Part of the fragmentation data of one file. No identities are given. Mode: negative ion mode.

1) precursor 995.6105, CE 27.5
m/z (Th);rel. int.
78.9577;8.2
279.2327;100.0
280.2364;6.4
476.2781;51.0
477.2802;4.3

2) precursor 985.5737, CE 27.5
m/z (Th);rel. int.
247.2063;4.0
277.2171;6.5
291.1965;23.2
309.2069;100.0
310.2102;5.3
397.1347;12.2
415.1456;4.3

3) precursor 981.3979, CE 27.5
m/z (Th);rel. int.
85.0282;14.1
87.0075;6.8
93.0333;34.2
109.0283;5.5
111.0441;4.8
133.0285;19.3
134.0367;5.0
135.0441;77.7
151.0390;7.8
161.0234;6.9
173.0449;9.3
177.0186;4.7
179.0341;15.8
191.0553;100.0
351.0719;6.6
789.3334;43.4
790.3386;8.1
981.3967;49.5

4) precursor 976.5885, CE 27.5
m/z (Th);rel. int.
78.9577;28.4
152.9948;42.2
171.0054;12.9
245.0426;59.1
253.2169;26.0
481.2568;100.0
482.2599;9.6

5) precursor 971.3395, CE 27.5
m/z (Th);rel. int.
68.9969;11.7
69.0332;23.6
71.0125;41.6
89.0231;49.5
95.0490;30.3
101.0232;41.4
111.0077;17.7
113.0232;17.0
119.0339;21.0
121.0284;100.0
123.0440;21.1
127.0389;9.9
139.0026;14.9
165.0548;17.1
179.0555;50.1
223.0607;35.8
371.0981;40.7
403.1242;46.1

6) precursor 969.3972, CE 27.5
m/z (Th);rel. int.
67.0176;10.2
87.0075;15.5
93.0333;83.7
111.0441;12.4
134.0363;12.8
135.0446;4.2
173.0447;33.4
191.0554;22.6
293.1024;5.3
449.1447;12.9
467.1557;100.0
468.1596;10.3

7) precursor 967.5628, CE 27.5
m/z (Th);rel. int.
71.0125;25.2
85.0282;5.7
87.0075;5.7
89.0231;20.8
97.0283;4.4
101.0232;19.1
113.0233;9.8
119.0338;6.4
125.0233;9.0
165.1276;9.1
235.0819;10.0
247.2066;5.9
277.2171;60.5
278.2205;4.6
291.1965;34.3
397.1347;100.0
398.1377;6.8
415.1456;33.8

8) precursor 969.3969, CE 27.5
m/z (Th);rel. int.
67.0176;8.3
87.0075;12.9
93.0333;75.5
111.0441;10.5
134.0363;8.0
173.0447;35.4
191.0554;11.7
449.1450;14.0
467.1556;100.0
468.1588;10.6

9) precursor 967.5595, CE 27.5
m/z (Th);rel. int.
71.0125;7.5
78.9577;5.3
89.0232;5.9
101.0232;4.5
152.9948;7.9
195.1383;7.5
223.1334;5.1
255.2326;53.0
256.2364;4.5
275.2017;5.3
293.2121;100.0
294.2155;6.3
397.1348;15.7
415.1454;9.7
483.2726;38.7
484.2761;4.3

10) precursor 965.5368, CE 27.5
m/z (Th);rel. int.
78.9577;35.6
152.9948;54.0
171.0054;8.3
227.0320;5.8
245.0428;26.4
253.2169;10.2
255.2326;100.0
256.2366;7.1
481.2570;87.5
482.2596;13.6
483.2723;78.8
484.2757;9.7

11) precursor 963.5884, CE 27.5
m/z (Th);rel. int.
71.0125;16.1
85.0282;9.6
89.0231;12.9
97.0283;4.4
101.0232;11.5
113.0232;6.3
171.1018;22.0
211.1330;10.9
229.1441;6.3
235.0810;4.3
255.2326;33.7
309.2069;7.4
327.2174;100.0
328.2209;8.0
397.1348;53.2
415.1455;15.7
653.3744;4.6
707.3521;6.5

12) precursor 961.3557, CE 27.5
m/z (Th);rel. int.
85.0283;13.7
87.0074;5.9
93.0334;20.0
109.0285;5.5
133.0284;12.5
134.0364;4.8
135.0441;87.3
150.0312;5.9
151.0391;7.7
161.0237;4.7
173.0446;7.4
179.0343;17.2
191.0554;100.0
327.1588;4.8
351.0725;5.6
353.1388;5.0
769.2925;42.2
961.3557;33.1

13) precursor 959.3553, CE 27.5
m/z (Th);rel. int.
67.0176;13.3
69.0333;4.7
71.0124;4.4
87.0075;17.9
93.0333;100.0
111.0440;11.6
134.0363;8.7
135.0442;5.0
173.0447;40.7
191.0554;10.6
449.1450;39.1
467.1557;99.6
468.1588;9.6

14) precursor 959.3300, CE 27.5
m/z (Th);rel. int.
67.0176;42.0
68.9969;35.0
69.0333;36.1
71.0125;24.9
85.0282;6.8
89.0231;15.9
93.0333;6.8
96.9588;8.2
101.0232;44.7
113.0233;7.7
127.0390;100.0
150.0314;11.7
165.0550;7.0
167.0602;11.3
191.0553;16.1
683.2443;8.8
727.2336;8.7
959.3297;78.3

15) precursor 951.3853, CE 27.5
m/z (Th);rel. int.
85.0283;7.9
87.0075;5.6
93.0333;23.2
111.0441;4.1
173.0447;15.5
191.0554;100.0
257.0817;11.3
431.1347;12.1
449.1450;24.9

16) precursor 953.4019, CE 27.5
m/z (Th);rel. int.
67.0176;12.8
71.0125;21.5
85.0283;8.5
87.0075;18.6
89.0231;7.5
93.0333;100.0
101.0232;13.6
111.0440;12.7
113.0232;10.5
134.0363;7.3
135.0442;13.2
173.0447;39.5
191.0553;22.3
399.2388;44.4
417.2493;29.6
449.1450;98.5
450.1475;8.9
459.2602;23.0

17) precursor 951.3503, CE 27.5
m/z (Th);rel. int.
85.0282;15.3
93.0333;8.1
191.0553;100.0
199.0394;7.1
200.0472;4.1
227.0345;25.3
228.0420;14.6
283.1339;25.9
301.1445;7.0
309.1495;10.8
311.1289;5.5
327.1604;4.5
329.1391;4.8
353.1389;8.1
371.1497;90.0
372.1532;7.4
563.2136;6.5
951.3516;13.4

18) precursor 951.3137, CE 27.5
m/z (Th);rel. int.
173.0448;9.9
284.0327;12.2
285.0403;100.0
286.0439;7.1
357.1555;4.0
593.1510;90.8
594.1545;11.1

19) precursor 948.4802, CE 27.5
m/z (Th);rel. int.
78.9578;100.0
126.0987;12.3
131.9192;12.2
152.9945;85.4
191.0550;27.8
209.1177;49.2
210.1196;19.1
228.2664;14.1
284.0330;18.4
285.0396;18.5
503.2799;32.7

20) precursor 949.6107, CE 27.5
m/z (Th);rel. int.
71.0126;13.7
89.0232;12.7
101.0232;10.8
113.0233;5.2
125.0235;5.6
195.1384;16.4
235.0819;6.0
255.2328;36.3
277.2173;13.3
295.2278;100.0
296.2312;7.5
397.1349;63.4
415.1458;18.4
653.3763;6.2

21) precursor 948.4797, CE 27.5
m/z (Th);rel. int.
71.0125;26.9
87.0075;7.4
89.0230;24.4
101.0233;20.2
113.0235;9.8
113.0960;9.2
119.0340;9.6
125.0232;8.8
235.0816;10.5
255.2325;59.5
256.2361;21.1
293.2120;46.8
294.2154;15.1
397.1348;100.0
398.1385;33.0
415.1455;27.4
416.1478;8.7
654.3790;6.3

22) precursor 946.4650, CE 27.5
m/z (Th);rel. int.
71.0126;48.1
87.0079;40.1
89.0236;45.2
97.0291;48.7
109.0653;39.2
116.9275;44.2
191.0560;42.9
207.1017;79.1
208.1057;68.6
209.1164;48.7
225.1133;54.0
226.1168;53.3
277.2178;76.9
278.2214;50.8
302.3029;39.4
399.1434;44.8
885.4691;51.5
886.4760;100.0

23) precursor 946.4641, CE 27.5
m/z (Th);rel. int.
71.0125;60.3
78.9580;24.0
89.0231;28.6
101.0234;32.4
109.0650;36.4
116.9276;38.5
182.8810;18.8
191.0554;55.2
207.1022;100.0
208.1058;42.4
225.1123;33.9
277.2180;62.5
278.2202;68.0
397.1356;52.7
398.1388;34.9
399.1404;24.1
885.4780;33.5
886.4721;76.2

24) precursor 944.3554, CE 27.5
m/z (Th);rel. int.
67.0176;5.1
85.0282;6.8
87.0076;8.1
93.0334;42.5
111.0440;6.0
134.0364;4.9
135.0441;18.7
160.0157;9.1
173.0447;16.6
191.0554;100.0
257.0822;5.9
275.0917;5.2
351.0718;5.1
352.0795;6.1
449.1452;59.4
450.1483;5.3

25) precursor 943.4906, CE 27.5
m/z (Th);rel. int.
71.0125;27.1
87.0075;8.2
89.0231;19.6
97.0283;12.5
101.0231;22.5
109.0647;36.5
113.0233;12.7
125.0234;7.9
163.1120;23.0
207.1019;100.0
225.1126;37.6
277.2171;79.7
379.1248;9.9
397.1348;58.1
415.1448;14.6
605.2410;7.2
883.4692;63.4
884.4679;12.7

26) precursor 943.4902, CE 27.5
m/z (Th);rel. int.
71.0126;27.1
85.0283;6.3
89.0232;17.9
97.0282;11.0
101.0233;17.5
109.0647;35.9
113.0232;8.9
163.1120;21.6
179.0551;6.2
207.1019;100.0
225.1126;51.0
277.2171;58.9
397.1348;48.6
415.1447;14.8
605.2413;9.2
623.2562;11.0
883.4693;67.5
884.4743;12.4

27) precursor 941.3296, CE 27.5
m/z (Th);rel. int.
69.0332;26.8
71.0125;47.5
89.0232;55.5
95.0490;27.1
101.0232;46.6
111.0076;17.0
113.0233;20.3
119.0339;22.8
121.0285;100.0
123.0441;22.1
139.0027;16.0
161.0446;10.3
165.0548;18.4
179.0557;52.2
179.0707;10.9
223.0608;44.4
371.0984;52.5
403.1244;54.3

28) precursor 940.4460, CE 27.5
m/z (Th);rel. int.
67.0176;16.4
78.9578;60.6
87.0077;16.9
93.0334;96.0
122.9842;42.0
133.0286;45.7
135.0441;57.0
152.9949;60.3
173.0447;23.8
179.0343;31.5
191.0554;46.3
347.2592;18.2
349.2747;100.0
351.0714;17.6
367.1037;34.2
574.3510;63.3
881.3731;37.0
940.4444;64.3

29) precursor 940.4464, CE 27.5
m/z (Th);rel. int.
67.0176;15.0
78.9578;42.9
87.0076;13.5
93.0334;94.2
122.9843;12.0
133.0285;39.2
135.0442;45.8
152.9950;43.5
173.0447;21.2
179.0342;26.3
191.0555;32.4
347.2591;15.7
349.2748;100.0
351.0724;13.9
367.1033;24.1
574.3512;72.9
881.3746;22.7
940.4469;49.4

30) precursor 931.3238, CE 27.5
m/z (Th);rel. int.
67.0176;14.2
69.0333;4.5
71.0125;4.8
87.0075;18.4
93.0333;100.0
94.0368;6.4
111.0440;11.2
131.0704;9.2
134.0365;6.0
135.0441;4.3
173.0446;36.9
191.0554;13.4
449.1451;76.9
450.1481;14.7
451.1495;4.8
481.1711;34.2
482.1754;13.8
483.1778;6.0

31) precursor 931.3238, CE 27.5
m/z (Th);rel. int.
67.0176;14.2
69.0333;4.5
71.0125;4.8
87.0075;18.4
93.0333;100.0
94.0368;6.4
111.0440;11.2
131.0704;9.2
134.0365;6.0
135.0441;4.3
173.0446;36.9
191.0554;13.4
449.1451;76.9
450.1481;14.7
451.1495;4.8
481.1711;34.2
482.1754;13.8
483.1778;6.0

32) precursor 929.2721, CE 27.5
m/z (Th);rel. int.
67.0176;11.5
69.0333;4.7
71.0125;6.1
87.0075;18.9
93.0333;93.3
111.0441;14.3
134.0364;18.7
135.0443;5.0
173.0447;41.7
178.0268;4.7
191.0554;14.9
293.1029;9.7
449.1453;12.6
467.1556;100.0
468.1584;9.3

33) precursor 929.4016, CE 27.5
m/z (Th);rel. int.
67.0176;13.1
71.0125;4.4
87.0075;18.5
93.0333;100.0
111.0440;13.5
116.9275;10.8
134.0363;7.0
150.0311;4.4
173.0447;37.3
178.0263;6.6
191.0554;6.8
449.1450;61.5
450.1487;6.1
481.1712;73.7
482.1743;7.1

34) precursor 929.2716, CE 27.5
m/z (Th);rel. int.
85.0282;6.5
93.0333;5.1
191.0554;100.0
284.0325;12.7
285.0403;34.0
447.0930;29.5
449.1455;18.7
481.1711;12.6

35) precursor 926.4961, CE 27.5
m/z (Th);rel. int.
152.9953;54.2
191.0559;59.1
209.1173;100.0
244.8148;45.6
315.0894;50.4
354.3129;41.6
698.8708;51.9
704.4550;54.2

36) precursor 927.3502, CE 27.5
m/z (Th);rel. int.
71.0125;81.8
72.9918;5.1
85.0283;13.5
87.0077;4.1
89.0231;100.0
95.0126;7.9
101.0232;35.5
113.0233;31.4
119.0339;35.4
121.0285;4.0
131.0338;4.9
143.0340;11.5
149.0237;4.4
155.0346;4.3
161.0448;12.0
179.0552;56.4
359.1492;5.2

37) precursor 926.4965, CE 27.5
m/z (Th);rel. int.
70.9878;51.9
78.9576;35.0
96.9590;28.3
191.0551;26.2
200.9812;22.4
209.1179;100.0
225.0115;29.4
241.1440;32.6
255.2319;69.8
397.1347;32.1
704.4487;54.1

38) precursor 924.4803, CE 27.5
m/z (Th);rel. int.
71.0124;22.4
78.9579;14.6
89.0234;15.7
97.0286;12.9
101.0233;19.6
109.0646;13.9
113.0235;21.7
194.8108;11.0
207.1020;20.7
208.1048;16.9
209.1178;100.0
210.1215;24.7
255.2327;76.0
256.2367;26.0
397.1350;37.4
398.1370;22.3
399.1390;11.7
864.4908;26.7

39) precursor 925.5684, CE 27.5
m/z (Th);rel. int.
277.2170;100.0
278.2205;6.9

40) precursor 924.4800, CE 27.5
m/z (Th);rel. int.
71.0125;28.8
72.9770;12.4
89.0232;17.4
101.0227;16.5
116.9273;19.4
171.1013;17.1
207.1016;20.2
249.1853;28.6
277.2169;100.0
293.2108;36.8
397.1346;47.5
398.1400;21.2
662.8040;15.5
864.4890;19.3

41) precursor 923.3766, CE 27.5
m/z (Th);rel. int.
68.9969;9.7
69.0332;23.9
71.0125;43.0
89.0231;54.5
95.0490;27.9
101.0232;41.5
111.0076;16.3
113.0232;18.2
119.0339;22.2
121.0284;100.0
123.0440;21.2
139.0027;15.7
165.0548;18.2
179.0555;55.0
179.0706;10.6
223.0607;45.0
371.0980;51.9
403.1243;72.5

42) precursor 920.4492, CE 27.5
m/z (Th);rel. int.
64.8843;23.7
71.0124;36.2
78.9577;63.9
93.0337;35.7
103.8691;24.6
114.9328;26.9
133.0280;42.6
134.0369;30.3
135.0439;77.3
144.0804;27.2
152.9944;64.0
173.0449;39.0
179.0323;35.8
191.0552;100.0
209.1185;68.7
286.7691;31.4
612.9383;30.1

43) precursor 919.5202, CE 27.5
m/z (Th);rel. int.
117.0335;26.1
119.0492;27.7
145.0285;100.0
163.0392;17.6
285.2073;6.3
413.2335;10.2
773.4822;8.9
919.5209;38.9

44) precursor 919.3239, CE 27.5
m/z (Th);rel. int.
67.0176;15.3
71.0125;5.3
87.0075;17.7
93.0333;100.0
109.0283;8.6
111.0439;11.0
133.0284;32.4
135.0441;17.2
150.0312;15.1
151.0392;6.0
165.0546;12.1
173.0447;27.1
177.0184;9.8
179.0339;6.4
191.0553;37.1
215.0555;17.3
351.0719;32.3
919.3229;54.0

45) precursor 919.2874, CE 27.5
m/z (Th);rel. int.
191.0553;7.1
284.0324;72.0
285.0359;5.9
293.0877;7.0
299.0559;100.0
300.0591;8.5

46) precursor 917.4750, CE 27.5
m/z (Th);rel. int.
71.0125;18.1
83.0490;7.0
89.0232;12.4
101.0232;12.8
111.0804;6.3
113.0232;5.8
163.1118;5.4
191.0555;5.3
197.1176;29.9
209.1176;100.0
210.1210;5.1
211.1333;5.7
227.1284;14.8
235.0819;5.3
291.1967;20.0
309.2069;75.3
397.1347;35.9
415.1456;13.4

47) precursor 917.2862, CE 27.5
m/z (Th);rel. int.
67.0176;19.8
68.9968;24.7
71.0126;11.2
93.0333;10.4
94.0286;11.5
101.0231;27.7
108.0443;18.0
122.0236;28.1
127.0390;30.9
136.0393;57.1
153.0294;14.5
155.0341;10.4
171.0114;10.4
191.0555;25.2
205.0611;33.9
653.1663;17.2
685.1905;17.3
917.2875;100.0

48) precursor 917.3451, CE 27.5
m/z (Th);rel. int.
67.0176;4.2
87.0075;7.0
93.0333;38.5
111.0440;4.8
124.0156;7.5
125.0236;4.3
134.0364;13.4
135.0441;100.0
150.0313;6.1
151.0391;15.4
173.0447;11.3
179.0342;26.3
191.0554;35.3
257.0818;5.9
307.0823;12.1
308.0900;25.0
352.0798;58.1
449.1451;46.7

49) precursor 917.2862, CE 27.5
m/z (Th);rel. int.
67.0176;25.0
68.9969;44.2
71.0125;19.8
93.0333;22.4
94.0286;12.6
101.0232;62.6
108.0443;19.0
122.0236;28.1
127.0390;45.7
136.0394;72.5
153.0296;13.0
155.0340;17.5
171.0117;12.7
191.0557;23.5
205.0612;22.8
449.1448;14.1
685.1889;14.6
917.2863;100.0

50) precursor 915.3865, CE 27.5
m/z (Th);rel. int.
67.0176;13.4
71.0125;4.8
85.0282;6.3
87.0074;18.8
93.0333;100.0
111.0440;14.5
134.0363;8.5
135.0443;6.0
173.0446;40.7
178.0263;4.3
191.0554;45.1
369.1338;6.2
449.1449;39.1
450.1465;4.7
467.1554;88.2
468.1591;10.6

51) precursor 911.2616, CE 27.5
m/z (Th);rel. int.
67.0176;11.7
71.0125;4.5
87.0075;15.0
93.0333;82.4
111.0440;11.4
133.0286;5.9
134.0363;11.9
162.0314;4.4
173.0447;34.6
191.0554;11.6
231.1022;12.2
275.0925;35.8
449.1451;100.0
450.1483;9.1

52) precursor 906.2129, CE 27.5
m/z (Th);rel. int.
284.0325;42.1
285.0401;90.1
286.0438;6.9
447.0928;100.0
448.0962;10.3

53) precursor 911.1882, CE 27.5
m/z (Th);rel. int.
149.0236;4.9
151.0026;5.9
284.0327;16.0
285.0403;33.2
299.0199;4.2
300.0271;22.1
301.0351;56.9
447.0929;39.5
448.0966;4.6
462.0789;7.1
463.0878;100.0
464.0905;8.8

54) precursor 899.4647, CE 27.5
m/z (Th);rel. int.
71.0126;24.7
89.0232;14.9
97.0284;10.8
101.0233;15.4
109.0647;27.6
125.0232;7.8
141.0157;8.6
163.1118;21.1
191.0548;9.9
195.1384;9.0
207.1020;82.7
225.1126;36.5
275.2007;7.9
293.2121;100.0
294.2159;6.7
397.1346;37.7
415.1451;17.4
899.4657;56.9

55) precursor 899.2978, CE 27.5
m/z (Th);rel. int.
67.0176;11.1
71.0126;5.4
85.0282;7.3
87.0075;18.3
93.0333;88.4
111.0441;11.8
133.0286;4.0
134.0363;9.2
135.0441;22.3
160.0159;4.6
173.0447;36.3
179.0340;4.4
191.0554;74.6
275.0924;7.4
352.0794;7.0
449.1451;100.0
450.1477;7.6

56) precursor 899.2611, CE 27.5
m/z (Th);rel. int.
67.0176;9.8
71.0124;4.3
87.0074;13.7
93.0333;80.7
111.0441;11.0
134.0362;12.7
173.0447;36.2
191.0553;13.5
268.0375;56.6
269.0445;22.0
293.1026;7.2
431.0980;94.8
432.1012;11.6
449.1449;14.2
467.1555;100.0
468.1590;10.6

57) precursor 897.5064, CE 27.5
m/z (Th);rel. int.
71.0125;100.0
78.9577;10.2
87.0076;7.2
89.0232;18.4
101.0232;16.1
113.0233;8.2
125.0231;10.0
163.1120;6.3
171.1017;49.3
199.0975;10.7
201.1127;17.8
207.1019;18.4
225.1128;16.5
255.2326;74.9
397.1346;39.1
415.1440;7.3
861.4784;11.5
897.5024;33.1

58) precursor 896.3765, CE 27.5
m/z (Th);rel. int.
71.0125;4.4
85.0283;11.3
87.0076;6.9
93.0333;20.9
101.0234;4.3
135.0441;9.4
155.0340;4.3
173.0449;11.9
191.0553;100.0
192.0587;4.1
229.0140;4.0
463.1091;15.3
581.1622;8.8
608.1501;4.0
705.2175;6.3

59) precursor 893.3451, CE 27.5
m/z (Th);rel. int.
68.9969;36.1
69.0332;10.2
71.0126;15.1
89.0232;18.2
95.0126;36.4
97.0284;14.4
101.0232;61.8
113.0233;6.8
119.0338;9.6
121.0285;8.7
123.0441;19.1
155.0341;100.0
191.0554;11.0
467.2078;15.5
499.1971;56.9
569.2379;7.5
731.2918;57.9
732.2957;10.2

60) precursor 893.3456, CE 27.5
m/z (Th);rel. int.
68.9969;37.3
69.0333;10.9
71.0126;15.6
89.0232;16.5
95.0127;36.9
97.0283;13.7
101.0233;59.9
113.0233;6.4
119.0339;8.0
121.0285;9.4
123.0441;18.1
155.0341;100.0
191.0555;8.5
467.2087;14.8
499.1975;55.4
569.2397;8.2
731.2917;54.2
732.2950;9.1

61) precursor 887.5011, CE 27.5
m/z (Th);rel. int.
71.0126;23.7
85.0285;6.4
87.0075;7.0
89.0231;20.6
97.0283;12.6
101.0235;18.3
109.0647;35.0
113.0233;9.8
125.0232;5.7
163.1117;15.7
179.0555;6.1
207.1020;100.0
225.1126;33.1
281.2485;79.7
397.1348;56.9
415.1458;13.9
605.2422;6.4
887.5015;59.3

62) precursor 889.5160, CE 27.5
m/z (Th);rel. int.
71.0125;16.0
83.0489;4.1
85.0282;4.0
87.0074;4.4
89.0231;12.2
101.0232;12.0
113.0233;6.2
125.0231;6.6
209.1176;100.0
210.1209;5.2
227.1283;12.6
235.0817;6.1
281.2484;58.5
282.2517;5.2
379.1241;7.7
397.1348;44.1
415.1454;9.0

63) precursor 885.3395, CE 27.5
m/z (Th);rel. int.
67.0176;4.2
87.0075;6.6
93.0333;27.0
134.0362;8.3
173.0447;7.8
191.0553;100.0
193.0498;4.4
367.1031;33.4

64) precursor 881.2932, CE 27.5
m/z (Th);rel. int.
69.0332;9.4
71.0125;21.9
89.0231;29.6
97.0282;4.1
101.0232;7.0
113.0232;5.6
125.0233;4.8
149.0446;4.7
357.1189;6.0
373.1137;5.3
507.1716;100.0
508.1753;11.6

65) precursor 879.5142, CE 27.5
m/z (Th);rel. int.
71.0126;8.3
78.9846;8.6
79.9560;23.1
80.9639;100.0
85.0282;4.3
94.9796;22.6
106.9797;5.1
125.0232;4.9
134.9747;7.4
148.9907;8.0
152.9854;8.3
164.9856;14.3
225.0070;30.2
709.3898;5.6
879.5124;93.7

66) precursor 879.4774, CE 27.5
m/z (Th);rel. int.
71.0126;10.4
78.9846;7.6
79.9560;51.3
80.9639;100.0
94.9796;22.0
134.9747;8.8
148.9903;9.0
152.9852;9.5
164.9854;19.7
206.9959;5.0
225.0069;36.2
537.2737;5.8
709.3834;59.5
710.3853;8.8
737.4059;5.3
765.4095;6.7
781.4055;8.7
879.4839;43.7

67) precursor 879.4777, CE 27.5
m/z (Th);rel. int.
71.0125;11.4
78.9846;9.4
79.9561;49.8
80.9639;100.0
94.9796;23.1
106.9797;4.9
122.9749;5.2
134.9747;6.5
148.9903;9.7
152.9853;7.5
164.9856;16.7
225.0070;24.5
537.2728;4.3
709.3836;55.9
710.3838;8.7
765.4119;6.8
781.4057;6.6
879.4783;29.8

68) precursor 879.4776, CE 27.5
m/z (Th);rel. int.
71.0124;9.2
78.9847;9.5
79.9561;47.9
80.9639;100.0
94.9796;23.2
122.9745;6.2
125.0234;4.4
134.9747;8.2
148.9903;8.7
152.9855;7.9
164.9856;17.1
206.9963;5.7
225.0071;31.6
709.3837;45.7
710.3879;7.8
765.4080;5.0
781.4012;4.8
879.4799;31.2

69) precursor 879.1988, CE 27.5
m/z (Th);rel. int.
133.0284;4.3
268.0377;9.1
269.0453;4.6
284.0328;11.3
285.0403;100.0
286.0439;6.8
431.0981;11.2
447.0930;35.7

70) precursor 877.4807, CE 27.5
m/z (Th);rel. int.
69.0333;4.8
71.0126;12.9
85.0282;3.3
87.0076;2.0
89.0231;8.4
97.0284;2.3
101.0233;8.6
113.0236;4.0
125.0232;2.0
151.1120;2.3
179.1073;5.3
197.1176;33.2
209.1178;2.1
241.1081;2.1
255.2328;42.9
256.2354;4.3
397.1338;2.7
877.4804;100.0

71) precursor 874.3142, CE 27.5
m/z (Th);rel. int.
61.9870;100.0

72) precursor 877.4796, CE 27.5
m/z (Th);rel. int.
69.0332;3.6
71.0125;14.5
85.0284;3.6
87.0074;2.7
89.0231;10.8
101.0232;9.7
113.0232;4.4
125.0233;2.7
179.1067;5.1
197.1175;60.4
198.1206;3.2
211.0759;2.8
221.0661;2.6
241.1074;2.7
255.2326;30.6
397.1372;3.1
877.4794;100.0

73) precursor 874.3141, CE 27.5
m/z (Th);rel. int.
61.9870;100.0

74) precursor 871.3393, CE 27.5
m/z (Th);rel. int.
135.0442;10.4
137.0235;20.4
165.0185;100.0
166.0260;9.2
179.0342;29.7
180.0421;54.3
181.0499;29.6
191.0555;11.8
194.0575;7.0
195.0657;60.5
209.0812;5.2
210.0527;10.9
225.0764;45.1
389.1605;9.9
551.1774;9.6
567.2241;7.6
597.2339;10.6
775.2968;4.9

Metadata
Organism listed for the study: Lonicera japonica
Acquired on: Q Exactive
Data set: Reference metabolome of Lonicera japonica, several tissues, redundant spectra removed
